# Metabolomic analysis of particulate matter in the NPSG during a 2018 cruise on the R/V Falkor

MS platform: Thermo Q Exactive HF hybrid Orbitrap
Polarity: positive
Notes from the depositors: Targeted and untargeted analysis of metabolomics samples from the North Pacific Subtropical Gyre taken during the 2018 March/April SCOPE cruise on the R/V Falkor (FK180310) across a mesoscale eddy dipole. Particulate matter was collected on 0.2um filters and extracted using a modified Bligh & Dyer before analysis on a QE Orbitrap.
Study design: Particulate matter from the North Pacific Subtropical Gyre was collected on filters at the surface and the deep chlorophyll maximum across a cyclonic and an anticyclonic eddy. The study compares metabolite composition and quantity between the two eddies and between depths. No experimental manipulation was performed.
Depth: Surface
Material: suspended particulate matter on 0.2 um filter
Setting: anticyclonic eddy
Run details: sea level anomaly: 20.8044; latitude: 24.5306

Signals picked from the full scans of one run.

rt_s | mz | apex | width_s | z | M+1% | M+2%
417 | 133.101 | 9.5e4 | 144 | - | - | -
417 | 225.207 | 9.0e4 | 143 | - | - | -
417 | 152.082 | 8.9e4 | 6 | - | - | -
417 | 411.989 | 8.6e4 | 27 | - | - | -
417 | 336.326 | 8.6e4 | 12 | - | - | -
417 | 369.189 | 8.4e4 | 27 | - | - | -
417 | 161.133 | 5.7e4 | 34 | - | - | -
417 | 247.167 | 5.3e4 | 51 | - | - | -
417 | 153.077 | 4.9e4 | 9 | - | - | -
418 | 148.051 | 8.0e4 | 13 | - | - | -
418 | 434.239 | 6.7e4 | 14 | - | - | -
418 | 149.043 | 5.7e4 | 6 | - | - | -
418 | 237.987 | 5.4e4 | 8 | - | - | -
418 | 142.086 | 4.4e4 | 6 | - | - | -
419 | 96.958 | 6.6e4 | 60 | - | - | -
419 | 223.097 | 5.9e4 | 87 | - | - | -
419 | 63.064 | 1.2e5 | 267 | - | - | -
419 | 223.987 | 4.3e4 | 6 | - | - | -
420 | 188.092 | 5.6e4 | 24 | - | - | -
420 | 259.154 | 4.9e4 | 9 | - | - | -
420 | 161.999 | 4.8e4 | 11 | - | - | -
423 | 124.004 | 1.6e5 | 138 | - | - | -
423 | 187.144 | 6.8e4 | 164 | - | - | -
423 | 272.186 | 5.3e4 | 44 | - | - | -
423 | 300.181 | 5.0e4 | 15 | - | - | -
423 | 354.051 | 4.9e4 | 17 | - | - | -
423 | 84.081 | 4.7e4 | 5 | - | - | -
424 | 163.033 | 2.0e5 | 131 | - | - | -
424 | 191.074 | 7.8e4 | 11 | - | - | -
424 | 285.030 | 7.7e4 | 103 | - | - | -
424 | 330.191 | 5.3e4 | 59 | - | - | -
424 | 299.186 | 5.2e4 | 13 | - | - | -
424 | 102.128 | 5.1e4 | 5 | - | - | -
425 | 127.076 | 2.4e5 | 95 | - | - | -
425 | 125.130 | 6.8e4 | 14 | - | - | -
425 | 149.060 | 5.4e4 | 18 | - | - | -
426 | 80.132 | 2.8e5 | 18 | - | - | -
426 | 228.135 | 1.3e5 | 15 | - | - | -
426 | 194.085 | 1.2e5 | 167 | - | - | -
426 | 221.023 | 7.8e4 | 34 | - | - | -
